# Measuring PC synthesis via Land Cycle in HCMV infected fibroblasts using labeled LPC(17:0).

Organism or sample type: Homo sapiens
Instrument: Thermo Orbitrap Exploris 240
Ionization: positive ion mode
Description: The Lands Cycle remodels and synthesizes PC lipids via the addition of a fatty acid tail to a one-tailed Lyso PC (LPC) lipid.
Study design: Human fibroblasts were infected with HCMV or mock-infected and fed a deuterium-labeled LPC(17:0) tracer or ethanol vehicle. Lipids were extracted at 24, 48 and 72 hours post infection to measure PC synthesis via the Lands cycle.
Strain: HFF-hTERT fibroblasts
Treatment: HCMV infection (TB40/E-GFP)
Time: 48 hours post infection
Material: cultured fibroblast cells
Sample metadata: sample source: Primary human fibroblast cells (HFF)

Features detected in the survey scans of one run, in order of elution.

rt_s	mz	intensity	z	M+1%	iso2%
373	934.6401	1.3e5	1	74	26
373	671.6297	7.5e4	1	42	-
373	708.5621	6.1e4	-	-	-
373	698.4737	5.5e4	-	-	-
373	633.3558	5.2e4	-	-	-
373	1244.7840	3.6e5	1	72	25
373	1293.7475	1.1e5	1	67	-
373	1275.7370	7.6e4	1	109	64
373	670.3578	5.2e4	2	69	-
374	774.5644	3.9e5	-	-	-
374	592.4911	1.1e5	1	33	-
374	862.5584	6.3e4	1	61	-
375	441.2976	4.1e5	-	-	-
375	865.4968	3.4e5	1	57	21
375	506.4204	2.1e5	1	34	-
375	679.5987	1.4e5	1	42	-
375	853.4815	1.2e5	1	37	-
375	922.6526	8.3e4	1	61	-
375	573.4909	8.2e4	-	-	-
375	1384.8308	7.4e4	-	-	-
375	1406.8139	6.7e4	1	76	-
375	821.5329	3.7e5	1	54	-
375	549.4876	3.5e5	1	44	-
375	664.4914	3.4e5	1	43	14
375	826.5439	3.3e5	1	49	-
375	831.4993	3.3e5	1	50	17
375	809.5173	2.2e5	1	45	-
375	682.4833	2.1e5	1	44	22
375	850.2513	1.9e5	1	73	76
375	385.2739	1.7e5	1	28	-
375	226.2529	1.2e5	-	-	-
375	544.4573	7.9e4	-	-	-
375	933.4839	7.8e4	1	50	-
375	859.4817	7.0e4	-	-	-
376	843.6669	1.8e5	1	65	-
376	724.5489	6.5e4	1	42	-
377	773.5286	1.1e5	1	58	-
377	736.5489	8.3e4	1	51	-
377	1040.6726	4.0e5	1	70	27
377	1062.6551	2.6e5	1	62	25
378	1181.7511	6.0e5	1	75	27
378	790.5598	3.8e5	1	47	-
378	1203.7333	3.5e5	1	68	23
378	804.6112	2.9e5	1	53	20
378	717.5542	1.9e5	1	44	-
378	442.3016	1.2e5	-	-	-
378	721.5862	8.8e4	1	37	-
378	795.5152	2.4e5	1	58	21
378	803.5222	1.5e5	1	47	-
378	566.4181	9.8e4	1	31	-
378	1225.7161	7.8e4	1	79	-
378	716.2295	6.8e4	1	62	-
378	745.4987	6.4e4	1	57	-
379	750.5645	3.8e5	1	52	-
379	507.3656	3.1e5	1	29	-
379	814.5588	1.5e5	1	51	-
379	783.5145	1.2e5	1	52	-
379	778.5591	1.0e5	1	35	-
379	566.4545	8.9e4	1	32	-
379	425.3390	6.8e4	-	-	-
379	738.6089	5.2e4	-	-	-
380	879.4975	2.4e5	1	58	-
380	823.5377	7.5e4	-	-	-
380	337.2738	6.4e4	-	-	-
380	761.5321	5.5e4	-	-	-
380	522.4879	1.1e5	-	-	-
380	947.4849	5.5e4	-	-	-
381	905.5162	2.6e5	1	57	-
381	841.5776	1.2e5	1	43	-
381	936.6539	9.6e4	1	43	-
381	592.4695	9.2e4	-	-	-
381	850.6191	9.2e4	1	56	-
381	927.4976	8.3e4	-	-	-
382	799.6405	2.4e5	1	38	21
382	623.5037	1.3e5	1	45	-
382	1251.7547	1.2e5	1	70	-
382	869.5281	6.6e4	-	-	-
382	873.4824	5.4e4	-	-	-
382	575.5034	7.0e5	1	39	11
382	599.5035	5.9e5	1	37	-
382	835.5332	4.8e5	1	48	-
382	859.5326	4.7e5	1	52	-
382	900.5598	4.2e5	1	67	-
382	721.6454	3.7e5	1	58	-
382	800.5800	3.2e5	1	51	-
382	903.4972	2.5e5	1	52	-
382	1229.7733	1.3e5	-	-	-
382	765.5127	1.1e5	1	46	-
382	761.5886	1.1e5	-	-	-
382	582.2074	9.5e4	1	55	-
382	960.6542	9.0e4	1	94	-
382	342.2720	7.9e4	-	-	-
382	268.2999	7.6e4	-	-	-
382	971.4849	6.2e4	-	-	-
382	755.5222	6.1e4	-	-	-
382	720.5529	6.0e4	-	-	-
382	965.4684	5.9e4	-	-	-
382	759.4960	5.6e4	-	-	-
382	636.4944	5.6e4	-	-	-
382	715.5107	5.2e4	-	-	-
